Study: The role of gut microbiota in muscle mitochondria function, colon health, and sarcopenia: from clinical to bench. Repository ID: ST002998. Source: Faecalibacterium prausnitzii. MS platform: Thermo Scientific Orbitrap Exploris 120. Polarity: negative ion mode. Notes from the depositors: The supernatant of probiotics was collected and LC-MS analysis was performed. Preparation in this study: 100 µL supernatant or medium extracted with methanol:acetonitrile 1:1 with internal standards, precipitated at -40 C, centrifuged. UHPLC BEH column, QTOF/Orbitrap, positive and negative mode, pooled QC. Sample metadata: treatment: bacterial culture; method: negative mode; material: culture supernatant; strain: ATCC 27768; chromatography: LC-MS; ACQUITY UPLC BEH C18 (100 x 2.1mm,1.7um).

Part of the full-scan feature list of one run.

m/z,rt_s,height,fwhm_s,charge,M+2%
499.3,125,3.1e5,4,-,-
219.1,125,3.1e5,5,-,-
514.2,125,2.9e5,3,-,-
244.1,125,2.5e5,4,-,-
699.4,125,2.3e5,3,-,-
323.1,125,1.8e5,8,-,-
545.2,125,1.1e6,3,1,-
506.2,125,9.6e5,3,1,-
100.0,125,7.4e5,3,-,-
379.1,125,4.2e5,3,-,-
283.1,125,4.2e5,5,-,-
383.2,125,1.2e5,3,-,-
311.1,126,1.6e6,3,1,-
368.2,126,1.6e6,4,1,-
263.1,126,1.6e6,5,1,-
222.1,126,1.5e6,3,-,-
404.2,126,1.2e6,3,1,-
399.3,126,9.6e5,5,1,-
146.0,126,7.9e5,3,-,-
296.1,126,6.5e5,3,-,-
478.2,126,5.9e5,3,-,-
520.2,126,5.1e5,3,-,-
381.0,126,4.8e5,2,-,-
209.0,126,4.0e5,5,-,-
211.1,126,2.4e5,4,-,-
415.1,126,2.3e5,3,-,-
577.3,126,2.2e5,4,-,-
741.4,126,2.0e5,3,-,-
662.4,126,1.7e5,3,-,-
124.0,126,1.4e5,15,-,-
695.4,126,1.3e5,3,-,-
108.0,127,2.2e6,4,-,-
325.0,127,1.9e6,4,-,-
185.0,127,1.0e6,4,-,-
516.2,127,1.0e6,3,1,-
524.2,127,9.9e5,3,1,-
213.0,127,9.0e5,5,-,-
563.2,127,5.5e5,3,-,-
473.3,127,5.3e5,6,1,-
454.3,127,4.1e5,5,-,-
